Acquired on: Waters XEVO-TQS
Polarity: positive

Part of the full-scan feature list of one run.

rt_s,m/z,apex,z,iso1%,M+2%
570,135.095,1.4e7,-,-,-
570,604.501,1.3e7,-,-,-
570,107.108,1.3e7,-,-,-
570,134.774,1.3e7,-,-,-
570,275.208,1.2e7,-,-,-
570,120.685,1.1e7,-,-,-
570,153.282,1.0e7,-,-,-
571,239.797,1.2e7,-,-,-
572,215.399,1.3e7,-,-,-
572,105.956,1.1e7,-,-,-
573,83.092,1.5e7,-,-,-
573,124.912,1.1e7,-,-,-
574,85.013,1.6e7,-,-,-
574,71.372,1.5e7,-,-,-
574,151.297,1.3e7,-,-,-
574,285.133,1.0e7,-,-,-
574,107.300,1.0e7,-,-,-
575,327.266,1.9e7,-,-,-
575,326.882,1.8e7,-,-,-
575,195.035,1.2e7,-,-,-
576,327.330,1.8e7,-,-,-
576,604.053,1.3e7,-,-,-
576,604.437,1.3e7,-,-,-
576,604.117,1.3e7,-,-,-
576,586.319,1.3e7,-,-,-
576,586.383,1.2e7,-,-,-
576,284.365,1.2e7,-,-,-
576,327.458,1.2e7,-,-,-
576,181.203,1.1e7,-,-,-
577,83.028,1.5e7,-,-,-
577,82.708,1.3e7,-,-,-
577,68.618,1.2e7,-,-,-
577,274.952,1.1e7,-,-,-
577,144.573,1.1e7,-,-,-
578,327.202,1.9e7,-,-,-
578,82.900,1.4e7,-,-,-
579,399.172,1.4e7,-,-,-
579,399.300,1.4e7,-,-,-
580,604.181,1.4e7,-,-,-
580,399.108,1.4e7,-,-,-
580,399.364,1.4e7,-,-,-
580,586.255,1.2e7,-,-,-
580,81.363,1.2e7,-,-,-
581,81.235,1.7e7,-,-,-
581,80.594,1.4e7,-,-,-
581,83.220,1.4e7,-,-,-
581,56.705,1.3e7,-,-,-
581,215.143,1.3e7,-,-,-
581,399.044,1.3e7,-,-,-
581,604.565,1.2e7,-,-,-
581,138.937,1.2e7,-,-,-
581,206.050,1.2e7,-,-,-
581,83.284,1.2e7,-,-,-
581,314.652,1.2e7,-,-,-
581,119.084,1.1e7,-,-,-
581,299.092,1.1e7,-,-,-
582,82.836,1.3e7,-,-,-
582,284.429,1.2e7,-,-,-
582,398.980,1.2e7,-,-,-
582,586.511,1.2e7,-,-,-
582,275.336,1.0e7,-,-,-
583,151.169,1.4e7,-,-,-
583,84.757,1.2e7,-,-,-
583,299.220,1.1e7,-,-,-
583,107.108,1.1e7,-,-,-
584,604.373,1.4e7,-,-,-
584,267.588,1.3e7,-,-,-
584,68.554,1.2e7,-,-,-
584,125.104,1.2e7,-,-,-
584,151.297,1.1e7,-,-,-
585,80.722,1.9e7,-,-,-
585,444.631,1.8e7,-,-,-
585,151.041,1.7e7,-,-,-
585,106.020,1.3e7,-,-,-
585,427.920,1.2e7,-,-,-
586,327.010,1.9e7,-,-,-
586,95.260,1.9e7,-,-,-
586,426.768,1.7e7,-,-,-
586,68.618,1.6e7,-,-,-
586,315.613,1.6e7,-,-,-
586,155.075,1.4e7,-,-,-
586,69.322,1.4e7,-,-,-
586,85.333,1.2e7,-,-,-
588,652.454,2.0e7,-,-,-
588,652.070,2.0e7,-,-,-
588,427.728,1.9e7,-,-,-
588,108.901,1.4e7,-,-,-
588,154.947,1.3e7,-,-,-
588,123.311,1.2e7,-,-,-
588,651.814,1.2e7,-,-,-
589,651.942,1.9e7,-,-,-
589,652.006,1.9e7,-,-,-
589,314.652,1.8e7,-,-,-
589,224.620,1.6e7,-,-,-
589,578.188,1.6e7,-,-,-
589,651.878,1.5e7,-,-,-
589,179.154,1.5e7,-,-,-
589,578.572,1.4e7,-,-,-
589,165.193,1.4e7,-,-,-
589,428.112,1.1e7,-,-,-
590,395.650,1.9e7,-,-,-
590,69.258,1.7e7,-,-,-
590,578.380,1.6e7,-,-,-
590,578.508,1.5e7,-,-,-
590,578.060,1.4e7,-,-,-
590,395.778,1.3e7,-,-,-
590,395.906,1.3e7,-,-,-
590,284.109,1.2e7,-,-,-
591,444.567,1.9e7,-,-,-
591,443.991,1.9e7,-,-,-
591,652.582,1.6e7,-,-,-
591,395.714,1.6e7,-,-,-
591,578.444,1.5e7,-,-,-
591,195.164,1.4e7,-,-,-
591,394.626,1.4e7,-,-,-
591,577.932,1.3e7,-,-,-
591,577.996,1.3e7,-,-,-
591,395.842,1.1e7,-,-,-
592,224.684,2.0e7,-,-,-
592,443.927,1.7e7,-,-,-
592,578.316,1.7e7,-,-,-
592,652.518,1.7e7,-,-,-
592,578.252,1.6e7,-,-,-
592,444.759,1.3e7,-,-,-
592,206.242,1.2e7,-,-,-
593,81.171,1.7e7,-,-,-
593,443.863,1.7e7,-,-,-
593,132.597,1.5e7,-,-,-
593,578.124,1.5e7,-,-,-
594,444.503,2.0e7,-,-,-
594,444.695,1.6e7,-,-,-
594,629.854,1.5e7,-,-,-
594,134.967,1.2e7,-,-,-
595,327.138,2.0e7,-,-,-
595,427.792,1.6e7,-,-,-
595,327.394,1.6e7,-,-,-
595,146.622,1.5e7,-,-,-
595,151.297,1.4e7,-,-,-
595,139.129,1.2e7,-,-,-
595,284.493,1.1e7,-,-,-
596,326.754,1.6e7,-,-,-
596,96.669,1.3e7,-,-,-
596,194.971,1.1e7,-,-,-
597,327.074,2.0e7,-,-,-
597,215.079,1.3e7,-,-,-
597,177.169,1.2e7,-,-,-
597,136.568,1.2e7,-,-,-
597,275.208,1.2e7,-,-,-
597,428.240,1.1e7,-,-,-
597,315.677,1.1e7,-,-,-
597,135.223,1.1e7,-,-,-
598,427.856,1.6e7,-,-,-
598,83.028,1.5e7,-,-,-
598,111.143,1.2e7,-,-,-
598,240.053,1.1e7,-,-,-
599,80.658,1.5e7,-,-,-
599,284.173,1.5e7,-,-,-
599,135.159,1.1e7,-,-,-
600,111.207,1.2e7,-,-,-
600,108.773,1.2e7,-,-,-
600,279.562,1.1e7,-,-,-
600,177.041,1.1e7,-,-,-
600,586.063,1.1e7,-,-,-
601,604.309,1.3e7,-,-,-
601,151.361,1.2e7,-,-,-
601,55.040,1.2e7,-,-,-
601,107.108,1.1e7,-,-,-
602,326.818,1.8e7,-,-,-
602,109.158,1.6e7,-,-,-
602,206.178,1.3e7,-,-,-
602,428.048,1.1e7,-,-,-
602,214.951,1.1e7,-,-,-
602,275.080,1.1e7,-,-,-
603,137.336,1.2e7,-,-,-
603,177.233,1.2e7,-,-,-
603,285.197,1.1e7,-,-,-
604,95.132,2.0e7,-,-,-
604,80.914,1.9e7,-,-,-
604,80.786,1.9e7,-,-,-
604,80.850,1.9e7,-,-,-
604,83.156,1.6e7,-,-,-
604,81.299,1.6e7,-,-,-
604,82.964,1.5e7,-,-,-
604,604.501,1.4e7,-,-,-
604,111.079,1.4e7,-,-,-
604,215.335,1.3e7,-,-,-
604,108.837,1.2e7,-,-,-
604,83.284,1.2e7,-,-,-
605,94.812,1.9e7,-,-,-
605,81.107,1.7e7,-,-,-
605,123.247,1.6e7,-,-,-
605,94.748,1.6e7,-,-,-
605,94.620,1.3e7,-,-,-
605,117.611,1.3e7,-,-,-
605,120.621,1.2e7,-,-,-
606,81.042,1.7e7,-,-,-
607,150.656,1.3e7,-,-,-
607,215.207,1.3e7,-,-,-
607,206.114,1.2e7,-,-,-
607,177.297,1.2e7,-,-,-
